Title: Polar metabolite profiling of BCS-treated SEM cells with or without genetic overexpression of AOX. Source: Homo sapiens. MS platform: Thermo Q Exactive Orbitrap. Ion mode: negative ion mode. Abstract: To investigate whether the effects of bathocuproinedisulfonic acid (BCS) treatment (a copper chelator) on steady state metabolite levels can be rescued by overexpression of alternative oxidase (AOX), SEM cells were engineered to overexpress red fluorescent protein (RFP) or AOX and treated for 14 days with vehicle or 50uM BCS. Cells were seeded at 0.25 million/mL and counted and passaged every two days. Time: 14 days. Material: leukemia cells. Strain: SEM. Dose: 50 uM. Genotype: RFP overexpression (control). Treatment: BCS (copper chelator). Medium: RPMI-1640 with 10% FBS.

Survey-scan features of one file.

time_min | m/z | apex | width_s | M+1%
9.67 | 159.066 | 1.1e5 | 48 | -
9.67 | 388.033 | 1.0e5 | 10 | -
9.67 | 100.987 | 8.9e4 | 6 | -
9.67 | 186.026 | 8.7e4 | 7 | -
9.67 | 337.041 | 8.3e4 | 21 | -
9.67 | 378.066 | 7.3e4 | 6 | -
9.67 | 151.056 | 7.3e4 | 6 | -
9.67 | 366.042 | 6.9e4 | 7 | -
9.67 | 345.064 | 6.8e4 | 6 | -
9.67 | 298.054 | 6.7e4 | 7 | -
9.67 | 250.093 | 6.6e4 | 7 | -
9.67 | 313.004 | 6.4e4 | 9 | -
9.67 | 545.080 | 6.3e4 | 13 | -
9.68 | 315.081 | 4.1e5 | 9 | 18
9.69 | 306.985 | 1.3e6 | 3 | -
9.69 | 175.017 | 8.0e5 | 10 | -
9.69 | 364.991 | 7.0e5 | 3 | 20
9.69 | 174.963 | 3.9e5 | 9 | -
9.69 | 570.997 | 2.9e5 | 4 | -
9.69 | 259.984 | 2.7e5 | 4 | -
9.69 | 535.026 | 1.6e5 | 26 | -
9.69 | 425.003 | 1.5e5 | 9 | 16
9.69 | 197.994 | 1.4e5 | 31 | -
9.69 | 187.098 | 1.4e5 | 169 | -
9.69 | 390.081 | 1.1e5 | 6 | -
9.69 | 191.027 | 1.1e5 | 9 | -
9.69 | 260.992 | 1.1e5 | 4 | -
9.69 | 315.068 | 9.0e4 | 9 | -
9.69 | 308.981 | 8.5e4 | 4 | -
9.69 | 502.980 | 7.8e4 | 6 | -
9.69 | 366.068 | 7.6e4 | 23 | -
9.69 | 366.971 | 7.3e4 | 31 | -
9.69 | 390.980 | 7.3e4 | 10 | -
9.69 | 330.980 | 6.9e4 | 4 | -
9.69 | 295.885 | 6.7e4 | 4 | -
9.72 | 380.047 | 1.6e5 | 18 | -
9.72 | 320.062 | 1.2e5 | 15 | -
9.72 | 137.024 | 1.1e5 | 48 | -
9.72 | 360.055 | 1.1e5 | 12 | -
9.72 | 129.030 | 1.0e5 | 39 | -
9.72 | 149.009 | 9.6e4 | 55 | -
9.72 | 193.008 | 8.5e4 | 55 | -
9.73 | 425.086 | 7.4e4 | 25 | -
9.74 | 151.040 | 2.8e5 | 520 | -
9.74 | 118.041 | 8.5e4 | 37 | -
9.76 | 435.078 | 6.0e5 | 12 | 19
9.76 | 329.112 | 1.4e5 | 6 | -
9.76 | 80.965 | 6.0e5 | 98 | -
9.76 | 175.044 | 2.3e5 | 10 | -
9.76 | 178.992 | 1.1e5 | 33 | -
9.76 | 96.009 | 7.6e4 | 16 | -
9.76 | 155.071 | 6.2e4 | 13 | -
9.79 | 154.027 | 1.0e6 | 13 | -
9.79 | 130.051 | 2.0e5 | 13 | -
9.79 | 229.958 | 9.2e4 | 26 | -
9.79 | 228.064 | 8.8e4 | 11 | -
9.79 | 146.018 | 8.4e4 | 12 | -
9.81 | 197.978 | 1.6e5 | 15 | -
9.81 | 172.958 | 1.4e5 | 18 | -
9.81 | 242.080 | 1.3e5 | 9 | -
9.81 | 280.035 | 1.3e5 | 9 | -
9.81 | 131.083 | 8.3e4 | 7 | -
9.81 | 100.988 | 8.3e4 | 16 | -
9.81 | 337.094 | 8.2e4 | 10 | -
9.81 | 88.040 | 8.2e4 | 12 | -
9.81 | 213.186 | 7.2e4 | 24 | -
9.81 | 197.913 | 6.5e4 | 28 | -
9.81 | 160.062 | 6.4e4 | 9 | -
9.81 | 239.129 | 6.3e4 | 4 | -
9.83 | 359.043 | 4.0e5 | 3 | -
9.83 | 257.981 | 3.9e5 | 3 | -
9.83 | 351.057 | 2.9e5 | 3 | -
9.83 | 534.122 | 1.6e5 | 3 | -
9.83 | 259.985 | 9.0e4 | 4 | -
9.84 | 137.041 | 1.2e6 | 10 | -
9.84 | 132.030 | 8.2e5 | 10 | -
9.84 | 168.043 | 7.3e5 | 12 | -
9.84 | 71.014 | 4.8e5 | 12 | -
9.84 | 218.035 | 1.7e5 | 10 | -
9.84 | 152.035 | 9.6e4 | 36 | -
9.84 | 234.025 | 8.8e4 | 12 | -
9.84 | 312.085 | 8.8e4 | 10 | -
9.84 | 177.092 | 6.8e4 | 24 | -
9.84 | 173.118 | 6.5e4 | 7 | -
9.86 | 374.086 | 2.6e5 | 19 | -
9.86 | 122.985 | 2.7e5 | 13 | -
9.86 | 134.047 | 2.2e5 | 13 | -
9.86 | 566.114 | 1.9e5 | 27 | -
9.86 | 749.184 | 1.3e5 | 6 | -
9.86 | 185.969 | 1.1e5 | 25 | -
9.86 | 95.962 | 1.0e5 | 9 | -
9.86 | 201.113 | 8.3e4 | 15 | -
9.86 | 369.004 | 6.3e4 | 16 | -
9.89 | 175.017 | 3.0e5 | 10 | -
9.89 | 550.117 | 2.4e5 | 10 | 20
9.89 | 157.087 | 2.2e5 | 505 | -
9.89 | 152.012 | 2.0e5 | 12 | -
9.89 | 98.025 | 1.7e5 | 77 | -
9.89 | 568.130 | 1.4e5 | 6 | 14
9.89 | 392.096 | 1.2e5 | 12 | -
9.89 | 245.062 | 1.2e5 | 12 | -
9.89 | 175.035 | 1.1e5 | 12 | -
9.89 | 138.986 | 1.0e5 | 6 | -
9.89 | 201.021 | 8.7e4 | 7 | -
9.89 | 156.001 | 7.0e4 | 10 | -
9.89 | 155.108 | 7.0e4 | 9 | -
9.89 | 146.025 | 6.2e4 | 22 | -
9.91 | 375.038 | 1.4e6 | 6 | -
9.91 | 393.049 | 1.1e6 | 6 | 14
9.91 | 306.985 | 7.7e5 | 6 | 13
9.91 | 364.991 | 3.9e5 | 4 | 19
9.91 | 359.043 | 3.4e5 | 4 | -
9.91 | 374.041 | 3.2e5 | 6 | -
9.91 | 570.999 | 1.9e5 | 4 | -
9.91 | 392.057 | 1.9e5 | 4 | -
9.91 | 534.123 | 1.3e5 | 4 | -
9.91 | 259.985 | 1.1e5 | 6 | -
9.91 | 258.985 | 8.6e4 | 3 | -
9.91 | 358.046 | 8.5e4 | 3 | -
9.91 | 260.992 | 7.7e4 | 6 | -
9.91 | 175.033 | 3.6e5 | 15 | -
9.91 | 177.040 | 6.4e4 | 10 | -
9.91 | 309.060 | 6.3e4 | 4 | -
9.91 | 334.125 | 6.2e4 | 7 | -
9.93 | 257.981 | 6.0e5 | 4 | -
9.93 | 686.125 | 3.9e5 | 9 | 25
9.93 | 351.057 | 3.3e5 | 4 | -
9.94 | 129.056 | 1.9e5 | 513 | -
9.94 | 191.009 | 1.6e5 | 24 | -
9.94 | 689.129 | 8.7e4 | 9 | -
9.94 | 141.092 | 7.9e4 | 12 | -
9.94 | 250.145 | 7.4e4 | 30 | -
9.94 | 249.061 | 7.3e4 | 6 | -
9.94 | 418.043 | 6.4e4 | 13 | -
9.94 | 183.103 | 6.3e4 | 10 | -
9.96 | 503.116 | 7.8e4 | 12 | -
9.96 | 251.024 | 2.6e5 | 6 | -
9.96 | 284.268 | 2.1e5 | 38 | -
9.96 | 175.087 | 1.3e5 | 9 | -
9.96 | 241.217 | 1.1e5 | 24 | -
9.96 | 354.073 | 8.8e4 | 9 | -
9.96 | 198.061 | 8.1e4 | 10 | -
9.96 | 135.971 | 7.7e4 | 16 | -
9.96 | 564.111 | 7.3e4 | 13 | -
9.96 | 558.067 | 6.6e4 | 7 | -
9.99 | 307.065 | 1.1e6 | 10 | 7
9.99 | 71.014 | 6.4e5 | 7 | -
9.99 | 78.959 | 3.9e5 | 10 | -
9.99 | 197.977 | 1.8e5 | 33 | -
9.99 | 147.023 | 1.5e5 | 7 | -
9.99 | 300.049 | 1.4e5 | 9 | -
9.99 | 546.099 | 1.4e5 | 12 | -
9.99 | 566.980 | 1.4e5 | 5 | -
9.99 | 153.990 | 9.5e4 | 10 | -
9.99 | 197.057 | 9.2e4 | 10 | -
9.99 | 677.072 | 8.9e4 | 7 | -
9.99 | 424.054 | 7.5e4 | 7 | -
9.99 | 135.945 | 7.2e4 | 18 | -
9.99 | 396.971 | 6.6e4 | 6 | -
9.99 | 173.045 | 6.3e4 | 13 | -
10.01 | 343.020 | 7.9e5 | 9 | 9
10.01 | 675.073 | 7.7e5 | 7 | 22
10.01 | 127.999 | 4.5e5 | 37 | -
10.01 | 76.970 | 3.4e5 | 185 | -
10.01 | 306.056 | 3.2e5 | 12 | -
10.01 | 227.202 | 2.1e5 | 38 | -
10.01 | 525.037 | 2.1e5 | 14 | -
10.01 | 197.979 | 1.8e5 | 6 | -
10.01 | 385.015 | 1.4e5 | 12 | -
10.01 | 678.077 | 1.4e5 | 7 | -
10.01 | 858.141 | 1.1e5 | 10 | -
10.01 | 441.070 | 8.5e4 | 10 | -
10.01 | 139.004 | 7.2e4 | 13 | -
10.01 | 103.040 | 7.0e4 | 10 | -
10.03 | 473.081 | 1.0e5 | 12 | -
10.03 | 502.992 | 8.7e4 | 9 | -
10.04 | 83.014 | 9.9e5 | 9 | -
10.04 | 147.024 | 2.1e5 | 9 | -
10.04 | 436.054 | 1.3e5 | 9 | -
10.04 | 173.082 | 1.1e5 | 22 | -
10.04 | 100.988 | 1.1e5 | 10 | -
10.04 | 191.089 | 1.1e5 | 12 | -
10.04 | 147.077 | 1.1e5 | 10 | -
10.04 | 193.035 | 9.5e4 | 16 | -
10.04 | 408.032 | 8.4e4 | 10 | -
10.06 | 697.054 | 1.4e5 | 9 | 23
10.06 | 71.014 | 7.4e5 | 4 | -
10.06 | 281.248 | 2.1e5 | 3 | -
10.06 | 129.014 | 1.5e5 | 10 | -
10.06 | 185.082 | 1.4e5 | 321 | -
10.06 | 277.144 | 1.4e5 | 57 | -
10.06 | 378.085 | 8.4e4 | 12 | -
10.06 | 148.994 | 7.6e4 | 9 | -
10.06 | 177.092 | 6.3e4 | 6 | -
10.08 | 371.020 | 1.3e5 | 10 | -
10.09 | 191.010 | 3.5e5 | 16 | -
10.09 | 100.012 | 2.0e5 | 22 | -
10.09 | 129.024 | 1.4e5 | 15 | -
10.09 | 635.044 | 1.3e5 | 12 | -
10.09 | 163.062 | 1.2e5 | 77 | -
10.09 | 431.077 | 8.7e4 | 12 | -
10.09 | 602.135 | 8.5e4 | 10 | -
10.09 | 403.026 | 8.0e4 | 9 | -
10.09 | 259.022 | 8.0e4 | 4 | -
10.09 | 323.015 | 7.9e4 | 10 | -
10.09 | 341.026 | 6.5e4 | 10 | -
10.11 | 475.066 | 7.7e4 | 12 | -
10.11 | 112.012 | 3.6e5 | 25 | -
10.11 | 166.044 | 2.3e5 | 25 | -
10.11 | 584.124 | 2.1e5 | 26 | -
10.11 | 281.028 | 1.8e5 | 18 | -
10.11 | 102.028 | 1.3e5 | 22 | -
10.11 | 251.017 | 9.9e4 | 18 | -
10.11 | 96.009 | 6.9e4 | 6 | -
10.13 | 339.057 | 1.5e5 | 12 | -
10.14 | 83.014 | 1.3e6 | 6 | -
10.14 | 71.014 | 1.0e6 | 4 | -
10.14 | 121.029 | 7.8e5 | 145 | -
10.14 | 384.050 | 6.4e5 | 17 | -
10.14 | 217.016 | 4.1e5 | 24 | -
10.14 | 364.991 | 3.3e5 | 4 | 14
10.14 | 152.981 | 3.1e5 | 28 | -
10.14 | 164.056 | 2.8e5 | 21 | -
10.14 | 405.029 | 2.7e5 | 21 | -
10.14 | 393.037 | 2.0e5 | 21 | -
10.14 | 183.971 | 1.9e5 | 21 | -
10.14 | 601.071 | 1.5e5 | 13 | -
10.14 | 227.961 | 1.4e5 | 21 | -
10.14 | 213.002 | 1.1e5 | 13 | -
10.14 | 235.027 | 9.9e4 | 10 | -
10.14 | 399.981 | 9.8e4 | 10 | -
10.14 | 487.100 | 9.7e4 | 10 | -
10.14 | 216.020 | 9.6e4 | 21 | -
10.14 | 86.001 | 9.3e4 | 10 | -
10.14 | 505.062 | 9.3e4 | 6 | -
10.14 | 442.053 | 9.2e4 | 15 | -
10.14 | 398.058 | 8.6e4 | 18 | -
10.14 | 93.001 | 8.0e4 | 33 | -
10.14 | 619.039 | 6.8e4 | 15 | -
10.14 | 299.039 | 6.8e4 | 17 | -
10.14 | 250.986 | 6.3e4 | 10 | -
10.14 | 198.060 | 6.3e4 | 6 | -
10.16 | 390.036 | 1.4e6 | 19 | -
10.16 | 599.020 | 1.7e5 | 14 | -
10.16 | 428.951 | 1.3e5 | 16 | -
10.16 | 412.049 | 7.8e4 | 18 | -
10.16 | 429.058 | 6.5e5 | 18 | -
10.16 | 130.998 | 5.3e5 | 21 | -
10.16 | 441.049 | 3.7e5 | 16 | -
10.16 | 427.959 | 2.6e5 | 19 | -
10.16 | 208.046 | 1.9e5 | 16 | -
10.16 | 385.051 | 1.2e5 | 18 | -
10.16 | 402.107 | 6.6e4 | 10 | -
10.16 | 177.004 | 6.4e4 | 18 | -
10.16 | 246.023 | 6.2e4 | 41 | -
10.18 | 427.030 | 3.9e5 | 12 | -
10.19 | 392.036 | 7.8e5 | 18 | -
10.19 | 411.048 | 5.9e5 | 19 | -
10.19 | 617.033 | 2.7e5 | 13 | -
10.19 | 364.057 | 2.6e5 | 8 | -
10.19 | 129.014 | 2.5e5 | 19 | -
10.19 | 113.024 | 2.2e5 | 49 | -
10.19 | 118.023 | 2.1e5 | 10 | -
10.19 | 346.047 | 2.0e5 | 9 | -
10.19 | 366.057 | 1.8e5 | 6 | -
10.19 | 444.016 | 1.5e5 | 16 | -
10.19 | 190.949 | 1.4e5 | 18 | -
10.19 | 346.056 | 1.3e5 | 10 | -
10.19 | 129.026 | 9.2e4 | 6 | -
10.19 | 323.029 | 8.5e4 | 12 | -
10.19 | 313.044 | 7.8e4 | 10 | -
10.19 | 204.999 | 7.5e4 | 12 | -
10.19 | 139.026 | 6.9e4 | 14 | -
10.19 | 133.087 | 6.9e4 | 7 | -
10.21 | 365.054 | 1.3e6 | 9 | -
10.21 | 425.003 | 8.8e5 | 16 | -
10.21 | 347.043 | 8.5e5 | 9 | -
10.21 | 71.014 | 7.9e5 | 8 | -
10.21 | 443.013 | 7.7e5 | 16 | -
10.21 | 73.029 | 4.4e5 | 18 | -
10.21 | 112.988 | 3.9e5 | 7 | -
10.21 | 142.999 | 3.6e5 | 24 | -
10.21 | 520.990 | 3.5e5 | 13 | 27
10.21 | 147.024 | 3.3e5 | 9 | -
10.21 | 502.980 | 2.7e5 | 13 | -
10.21 | 640.031 | 1.7e5 | 8 | -
10.21 | 361.039 | 1.7e5 | 20 | -
10.21 | 539.001 | 1.6e5 | 10 | -
10.21 | 129.023 | 1.5e5 | 7 | -
10.21 | 294.993 | 1.3e5 | 20 | -
10.21 | 430.061 | 1.2e5 | 11 | -
10.21 | 381.013 | 1.1e5 | 9 | -
10.21 | 487.021 | 1.0e5 | 16 | -
10.21 | 447.992 | 1.0e5 | 9 | -
10.21 | 441.069 | 1.0e5 | 7 | -
10.21 | 294.050 | 1.0e5 | 9 | -
10.21 | 100.988 | 9.9e4 | 4 | -
10.21 | 134.047 | 9.6e4 | 12 | -
10.21 | 147.079 | 9.3e4 | 7 | -
10.21 | 313.004 | 8.1e4 | 18 | -
10.21 | 89.013 | 8.0e4 | 15 | -
10.21 | 170.009 | 8.0e4 | 15 | -
10.21 | 152.035 | 7.9e4 | 20 | -
10.21 | 199.098 | 7.8e4 | 43 | -
10.21 | 149.046 | 7.5e4 | 23 | -
10.21 | 113.061 | 7.1e4 | 6 | -
10.21 | 637.051 | 6.6e4 | 17 | -
10.23 | 423.039 | 5.0e5 | 18 | -
10.24 | 143.108 | 8.7e5 | 66 | -
10.24 | 191.011 | 2.8e5 | 9 | -
10.24 | 504.009 | 2.4e5 | 12 | -
10.24 | 147.024 | 1.8e5 | 9 | -
10.24 | 72.993 | 1.1e5 | 15 | -
10.24 | 173.082 | 9.7e4 | 52 | -
10.24 | 111.020 | 9.6e4 | 21 | -
10.24 | 348.046 | 9.3e4 | 8 | -
10.24 | 439.013 | 9.2e4 | 17 | -
10.24 | 118.998 | 9.0e4 | 14 | -
10.24 | 164.035 | 8.4e4 | 11 | -
10.24 | 377.016 | 8.0e4 | 16 | -
10.24 | 658.040 | 7.7e4 | 9 | -
10.24 | 303.035 | 7.7e4 | 11 | -
10.24 | 303.053 | 7.3e4 | 7 | -
10.24 | 109.041 | 7.1e4 | 20 | -
10.24 | 184.048 | 6.9e4 | 8 | -
10.24 | 179.056 | 6.7e4 | 8 | -
10.26 | 361.018 | 2.9e5 | 9 | 18
10.26 | 379.029 | 1.7e5 | 9 | -
10.26 | 461.024 | 1.6e5 | 16 | -
10.26 | 382.965 | 1.0e5 | 14 | -
10.26 | 395.026 | 8.5e4 | 27 | -
10.26 | 368.009 | 8.1e4 | 15 | -
10.26 | 481.040 | 1.2e5 | 12 | 41
10.26 | 505.031 | 9.0e4 | 12 | -
10.26 | 129.059 | 7.9e4 | 6 | -
10.26 | 114.019 | 7.8e4 | 14 | -
10.26 | 177.092 | 7.7e4 | 35 | -
10.28 | 343.029 | 1.9e5 | 19 | 25
10.29 | 364.991 | 3.6e5 | 3 | -
10.29 | 302.533 | 2.9e5 | 9 | -
10.29 | 257.981 | 2.2e5 | 3 | -
10.29 | 246.975 | 1.6e5 | 11 | -
10.29 | 628.059 | 6.7e4 | 12 | -
10.31 | 168.991 | 1.4e5 | 11 | -
10.31 | 258.038 | 1.3e5 | 11 | -
10.31 | 253.050 | 1.0e5 | 6 | -
10.31 | 820.086 | 9.2e4 | 11 | -
10.31 | 247.967 | 9.1e4 | 9 | -
10.31 | 154.981 | 8.9e4 | 9 | -
10.31 | 131.071 | 7.5e4 | 43 | -
10.33 | 613.143 | 2.2e5 | 10 | 28
10.34 | 425.038 | 1.3e6 | 27 | -
10.34 | 341.073 | 4.2e5 | 24 | -
10.34 | 112.988 | 4.1e5 | 9 | -
10.34 | 424.042 | 4.0e5 | 21 | -
10.34 | 127.076 | 8.4e4 | 125 | -
10.34 | 163.113 | 8.4e4 | 55 | -
10.34 | 365.009 | 8.0e4 | 9 | -
10.34 | 417.052 | 7.6e4 | 26 | -
10.34 | 84.009 | 6.8e4 | 20 | -
10.36 | 407.028 | 1.1e6 | 11 | 11
10.36 | 406.031 | 2.8e5 | 21 | -
10.36 | 426.041 | 1.4e5 | 11 | -
10.36 | 422.075 | 6.7e4 | 16 | -
10.39 | 439.034 | 6.3e4 | 8 | -
10.39 | 381.006 | 6.3e4 | 8 | -
10.41 | 127.004 | 7.0e5 | 8 | -
10.41 | 95.980 | 2.1e5 | 113 | -
10.41 | 164.028 | 2.0e5 | 11 | -
10.41 | 755.080 | 1.5e5 | 12 | -
10.41 | 92.022 | 1.5e5 | 480 | -
10.41 | 200.020 | 9.8e4 | 47 | -
10.41 | 161.036 | 7.8e4 | 11 | -
10.41 | 153.019 | 7.1e4 | 14 | -
10.41 | 390.981 | 6.7e4 | 26 | -
10.43 | 422.026 | 1.5e5 | 8 | -
10.43 | 399.043 | 9.6e4 | 7 | -
10.44 | 143.108 | 8.7e5 | 12 | -
10.44 | 423.022 | 4.2e5 | 8 | -
10.44 | 437.019 | 1.6e5 | 8 | 8
10.44 | 415.037 | 1.4e5 | 5 | -
10.44 | 421.024 | 1.4e5 | 10 | -
10.44 | 459.001 | 1.0e5 | 6 | -
10.44 | 393.005 | 6.3e4 | 15 | -
10.46 | 578.960 | 9.5e5 | 22 | 27
10.46 | 152.989 | 1.3e6 | 24 | 7
10.46 | 364.991 | 1.0e6 | 5 | 12
10.46 | 375.038 | 7.8e5 | 5 | 14
10.46 | 138.986 | 4.8e5 | 6 | -
10.46 | 570.998 | 4.6e5 | 2 | -
10.46 | 359.043 | 4.4e5 | 5 | -
10.46 | 392.036 | 4.2e5 | 3 | -
10.46 | 146.046 | 3.5e5 | 6 | -
10.46 | 351.057 | 3.5e5 | 3 | -
10.46 | 503.054 | 3.5e5 | 2 | 14
10.46 | 229.987 | 2.9e5 | 2 | -
10.46 | 374.041 | 2.6e5 | 3 | -
10.46 | 373.040 | 2.1e5 | 3 | -
10.46 | 602.988 | 2.1e5 | 3 | -
10.46 | 426.937 | 2.0e5 | 4 | -
